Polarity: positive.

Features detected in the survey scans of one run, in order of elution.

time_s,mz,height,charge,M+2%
609,165.988,1.1e1,-,-
609,102.033,7.2e0,-,-
610,115.970,3.3e1,-,-
610,137.964,8.1e0,-,-
610,153.133,7.1e0,-,-
610,101.071,1.2e1,-,-
610,153.988,7.1e0,-,-
611,130.972,5.4e1,-,-
611,339.257,1.2e1,-,-
611,112.528,1.1e1,-,-
611,347.305,2.5e1,-,-
611,140.997,1.6e1,-,-
612,360.312,2.6e1,-,-
612,376.299,9.1e0,-,-
612,695.394,4.1e1,-,-
612,258.894,2.1e1,-,-
612,114.074,5.1e0,-,-
613,1178.580,4.1e0,-,-
613,141.968,7.7e1,-,-
614,165.994,1.4e1,-,-
614,515.332,2.2e1,-,-
614,107.084,1.6e1,-,-
614,154.011,6.1e0,-,-
615,704.392,8.1e0,-,-
615,112.965,2.1e1,-,-
615,156.990,1.5e1,-,-
615,293.211,1.0e1,-,-
616,111.984,3.4e1,-,-
616,112.517,1.3e1,-,-
616,135.123,5.7e1,-,-
616,1033.565,1.9e1,-,-
617,382.270,5.1e1,-,-
617,141.000,1.4e1,-,-
617,499.286,9.1e0,-,-
617,153.122,7.1e0,-,-
617,697.354,5.1e0,-,-
618,1032.543,3.1e1,-,-
618,111.527,2.1e1,-,-
618,159.965,1.2e1,-,-
618,136.135,1.0e1,-,-
618,735.308,1.0e1,-,-
618,730.777,8.1e0,-,-
619,253.218,1.4e1,-,-
620,186.963,5.8e1,-,-
620,130.973,4.9e1,-,-
620,571.244,2.8e1,-,-
620,114.072,1.0e1,-,-
621,615.321,1.7e1,-,-
621,279.240,1.5e1,-,-
621,165.986,6.1e0,-,-
621,100.016,9.1e0,-,-
622,376.311,5.4e1,-,-
622,182.987,2.5e1,-,-
622,111.982,2.1e1,-,-
622,705.839,3.7e1,-,-
622,243.209,2.5e1,-,-
622,121.104,1.7e1,-,-
623,677.387,6.4e1,-,-
623,516.333,2.4e1,-,-
623,1044.057,9.1e0,-,-
623,112.513,9.1e0,-,-
623,392.101,8.1e0,-,-
623,398.272,7.1e0,-,-
623,113.014,2.1e1,-,-
624,141.967,8.3e1,-,-
624,154.988,2.4e1,-,-
624,101.067,1.3e1,-,-
625,366.152,7.0e1,-,-
625,515.333,4.1e1,-,-
625,404.345,3.5e1,-,-
625,111.522,2.9e1,-,-
625,678.374,2.6e1,-,-
625,141.004,1.6e1,-,-
625,406.175,1.5e1,-,-
625,708.446,9.1e0,-,-
626,382.262,4.4e1,-,-
626,569.251,3.4e1,-,-
626,114.976,1.0e1,-,-
627,695.418,1.1e2,-,-
627,354.281,1.1e2,-,-
627,678.444,1.7e1,-,-
627,1152.594,8.1e0,-,-
627,121.107,5.7e0,-,-
627,429.208,6.4e0,-,-
628,425.285,4.3e1,-,-
628,337.250,2.5e1,-,-
628,728.306,1.6e1,-,-
629,125.985,1.0e1,-,-
629,149.941,6.4e0,-,-
630,128.955,5.5e1,-,-
630,111.520,2.7e1,-,-
630,575.230,1.7e1,-,-
631,477.289,9.5e1,-,-
631,115.964,2.1e1,-,-
631,165.988,1.3e1,-,-
631,468.288,1.1e1,-,-
632,412.218,1.1e1,-,-
632,678.379,6.1e0,-,-
632,213.151,3.6e1,-,-
632,287.620,1.1e1,-,-
633,181.130,4.5e1,-,-
633,540.327,3.5e1,-,-
633,112.519,1.8e1,-,-
633,100.510,3.9e1,-,-
634,100.008,8.8e0,-,-
634,111.982,2.6e1,-,-
634,169.979,1.4e1,-,-
635,110.522,1.1e1,-,-
635,145.928,9.3e0,-,-
636,128.959,5.6e1,-,-
638,111.518,2.0e1,-,-
638,368.151,3.6e1,-,-
639,354.279,9.1e1,1,-
639,497.321,4.5e1,-,-
639,335.267,9.0e1,-,-
639,185.017,1.9e1,-,-
639,303.895,1.0e1,-,-
639,100.015,8.1e0,-,-
640,261.227,8.0e1,-,-
640,705.838,2.4e1,-,-
640,112.520,2.2e1,-,-
641,128.955,5.6e1,-,-
641,100.513,3.5e1,-,-
641,102.031,6.1e0,-,-
641,578.260,4.1e0,-,-
643,100.509,3.3e1,-,-
643,101.073,2.3e1,-,-
643,138.974,7.1e0,-,-
643,366.375,4.1e0,-,-
643,114.073,8.1e0,-,-
644,140.963,9.0e0,-,-
644,241.891,2.9e1,-,-
645,165.989,1.6e1,-,-
646,159.973,1.6e1,-,-
646,114.972,9.5e0,-,-
646,101.010,7.1e0,-,-
647,700.345,6.1e0,-,-
647,142.962,6.0e0,-,-
648,111.525,3.1e1,-,-
648,154.987,2.3e1,-,-
648,126.961,9.1e0,-,-
649,335.262,9.6e1,1,-
649,100.013,1.5e1,-,-
650,158.968,1.1e2,-,-
650,101.068,8.8e0,-,-
650,269.159,4.2e0,-,-
650,117.959,1.3e1,-,-
650,163.993,6.4e0,-,-
651,128.958,4.6e1,-,-
651,648.192,1.4e1,-,-
651,126.974,6.8e0,-,-
651,1047.527,6.1e0,-,-
651,171.157,5.1e0,-,-
652,595.286,3.8e1,-,-
652,169.986,1.9e1,-,-
652,101.967,5.1e0,-,-
653,159.973,1.5e1,-,-
653,101.012,3.0e0,-,-
654,1047.527,6.1e0,-,-
654,101.506,7.1e0,-,-
655,115.969,3.2e1,-,-
655,110.514,8.9e0,-,-
655,649.268,7.0e0,-,-
656,184.997,4.1e1,-,-
656,114.974,1.1e1,-,-
656,111.522,3.7e1,-,-
657,596.304,8.1e0,-,-
657,141.961,7.0e1,-,-
657,112.518,2.0e1,-,-
657,138.985,9.1e0,-,-
658,128.959,4.3e1,-,-
658,165.989,1.3e1,-,-
658,171.994,1.0e1,-,-
659,100.510,3.5e1,-,-
659,1018.570,9.1e0,-,-
659,163.996,7.4e0,-,-
659,140.999,2.5e1,-,-
659,144.990,9.1e0,-,-
660,115.964,3.2e1,-,-
660,125.973,1.0e1,-,-
660,114.974,7.1e0,-,-
661,223.986,5.1e0,-,-
661,143.966,4.0e1,-,-
661,154.991,3.0e1,-,-
661,349.156,1.2e1,-,-
661,113.526,3.0e0,-,-
662,145.927,1.0e1,-,-
662,117.975,7.1e0,-,-
662,278.229,1.0e2,-,-
662,186.969,6.3e1,-,-
662,149.028,6.1e0,-,-
663,100.012,1.2e1,-,-
663,114.015,5.1e0,-,-
663,139.993,5.0e1,-,-
663,128.955,4.9e1,-,-
663,241.892,2.5e1,-,-
664,130.973,3.5e1,-,-
664,144.997,1.1e1,-,-
664,140.994,2.2e1,-,-
664,501.286,7.1e0,-,-
665,163.986,7.1e0,-,-
665,101.970,6.1e0,-,-
666,110.020,5.5e1,-,-
666,114.078,1.2e1,-,-
666,428.879,7.1e0,-,-
667,115.969,3.3e1,-,-
667,112.519,2.1e1,-,-
667,101.065,1.2e1,-,-
667,128.958,4.4e1,-,-
667,140.952,9.1e0,-,-
667,703.334,7.1e0,-,-
668,263.244,1.5e1,-,-
669,128.955,5.0e1,-,-
670,523.048,5.6e0,-,-
670,100.511,4.0e1,-,-
670,100.016,8.1e0,-,-
670,158.024,4.9e0,-,-
671,186.967,5.4e1,-,-
671,143.967,3.6e1,-,-
671,102.094,8.1e0,-,-
671,182.989,3.0e1,-,-
671,661.377,1.1e1,-,-
671,624.279,9.3e0,-,-
672,171.999,1.2e1,-,-
672,163.989,6.7e0,-,-
672,114.079,8.5e0,-,-
673,111.523,3.3e1,-,-
673,117.969,1.2e1,-,-
673,101.507,5.1e0,-,-
674,141.965,7.5e1,-,-
674,100.510,3.5e1,-,-
674,169.982,1.5e1,-,-
674,488.270,1.4e1,-,-
674,539.309,1.1e1,-,-
674,114.966,6.9e0,-,-
675,489.174,1.2e1,-,-
675,983.573,1.1e1,-,-
675,452.248,4.1e1,-,-
675,115.967,2.6e1,-,-
675,159.972,1.4e1,-,-
675,110.519,9.1e0,-,-
676,494.323,1.2e1,-,-
676,156.987,1.2e1,-,-
676,527.233,6.0e1,-,-
676,573.210,9.1e0,-,-
677,126.963,7.1e0,-,-
677,955.570,2.1e1,-,-
678,480.304,7.7e1,-,-
678,139.993,5.5e1,-,-
678,101.013,8.1e0,-,-
678,982.528,3.3e1,-,-
679,561.171,2.6e1,-,-
679,112.516,1.3e1,-,-
679,165.985,1.3e1,-,-
680,542.328,1.1e2,-,-
680,469.254,3.6e1,-,-
680,701.375,3.1e1,-,-
680,115.968,2.4e1,-,-
680,1009.505,1.3e1,-,-
680,184.074,1.8e1,-,-
681,334.248,9.6e1,-,-
681,141.963,6.5e1,-,-
681,558.174,4.2e1,-,-
682,487.252,1.1e2,-,-
682,506.265,4.8e1,-,-
682,287.639,3.2e1,-,-
682,543.319,4.7e1,-,-
682,460.292,2.9e1,-,-
683,110.020,4.7e1,-,-
683,139.996,5.0e1,-,-
683,112.512,8.9e0,-,-
684,527.246,1.1e2,-,-
684,452.241,5.0e1,-,-
684,1051.649,2.5e1,-,-
685,141.966,6.9e1,-,-
685,560.184,1.5e1,-,-
685,502.332,1.2e1,-,-
685,497.313,9.0e1,-,-
685,263.241,1.8e1,-,-
685,102.093,7.1e0,-,-
686,130.971,3.4e1,-,-
686,241.892,2.9e1,-,-
686,545.815,1.2e1,-,-
687,355.290,2.8e1,-,-
687,113.011,1.4e1,-,-
687,142.997,1.0e1,-,-
687,538.731,5.1e0,-,-
688,337.282,6.6e1,-,-
689,182.987,2.5e1,-,-
689,701.371,3.4e1,-,-
690,354.282,9.7e1,-,-
690,568.253,4.6e1,-,-
690,163.992,1.0e1,-,-
690,482.325,3.3e1,-,-
690,144.990,1.4e1,-,-
691,111.983,1.6e1,-,-
691,523.306,1.2e2,-,-
692,113.019,1.6e1,-,-
692,111.975,1.2e1,-,-
692,632.214,5.1e1,-,-
692,128.958,3.5e1,-,-
692,603.262,1.7e1,-,-
693,101.075,1.5e1,-,-
693,635.195,7.3e1,-,-
693,431.193,1.1e1,-,-
694,544.281,3.1e1,-,-
694,1051.629,2.3e1,-,-
694,114.977,6.4e0,-,-
695,635.216,8.0e1,-,-
695,561.265,6.0e1,-,-
695,110.019,4.5e1,-,-
695,1056.640,1.3e1,-,-
696,558.162,1.5e1,-,-
696,410.222,1.4e1,-,-
696,452.247,5.8e1,-,-
697,532.347,1.0e2,-,-
697,542.329,9.3e1,-,-
697,158.966,7.9e1,-,-
697,113.969,5.9e1,-,-
697,546.372,5.8e1,-,-
697,141.003,2.0e1,-,-
697,112.515,1.2e1,-,-
697,243.216,2.5e1,-,-
697,155.014,1.4e1,-,-
697,110.526,6.1e0,-,-
698,115.967,3.5e1,-,-
698,553.283,2.0e1,-,-
698,159.975,8.1e0,-,-
698,632.211,4.4e1,-,-
698,578.249,1.5e1,-,-
698,391.271,6.6e0,-,-
699,101.072,1.4e1,-,-
699,243.902,1.3e1,-,-
700,354.281,9.9e1,-,-
700,602.255,1.7e1,-,-
700,137.997,6.2e0,-,-
701,143.966,3.6e1,-,-
701,497.319,5.0e1,-,-
702,261.231,1.1e2,-,-
702,333.248,8.2e1,-,-
702,565.202,1.3e1,-,-
702,137.977,1.1e1,-,-
703,140.957,1.3e1,-,-
703,600.179,1.2e1,-,-
703,572.236,1.6e1,-,-
703,114.084,7.1e0,-,-
704,269.171,1.0e1,-,-
704,559.166,2.4e1,-,-
705,333.249,1.0e2,-,-
705,522.294,5.7e1,-,-
705,336.268,8.6e1,-,-
706,469.241,8.9e1,-,-
706,128.954,4.2e1,-,-
706,558.179,2.7e1,-,-
707,113.968,6.4e1,-,-
707,337.283,7.5e1,-,-
707,155.005,1.6e1,-,-
707,101.080,7.1e0,-,-
707,551.273,6.1e0,-,-
708,529.264,8.6e1,-,-
708,117.966,1.5e1,-,-
708,165.991,2.1e1,-,-
709,139.994,6.2e1,-,-
709,130.973,3.1e1,-,-
709,601.252,1.8e1,-,-
709,158.966,6.9e1,-,-
709,186.971,4.6e1,-,-
710,241.895,2.5e1,-,-
711,110.021,4.8e1,-,-
711,280.243,4.4e1,-,-
711,144.987,1.0e1,-,-
711,563.189,2.8e1,-,-
711,112.526,2.1e1,-,-
712,100.511,4.8e1,-,-
712,333.153,1.3e1,-,-
712,155.023,7.1e0,-,-
713,140.952,1.2e1,-,-
713,522.288,9.8e1,-,-
714,596.308,1.8e1,-,-
714,619.293,5.0e1,-,-
714,115.971,3.2e1,-,-
714,371.276,2.4e1,-,-
714,159.976,1.4e1,-,-
715,184.997,4.8e1,-,-
716,601.261,1.7e1,-,-
716,137.974,1.5e1,-,-
717,165.994,3.1e1,-,-
717,117.976,9.1e0,-,-
717,379.312,9.1e1,-,-
717,125.971,2.2e1,-,-
717,114.080,1.0e1,-,-
718,100.015,1.1e1,-,-
718,597.308,1.0e2,-,-
718,425.325,1.0e1,-,-
719,158.971,7.4e1,-,-
719,467.368,2.7e1,-,-
719,327.252,2.4e1,-,-
719,112.520,2.3e1,-,-
719,101.073,1.4e1,-,-
719,142.969,1.3e1,-,-
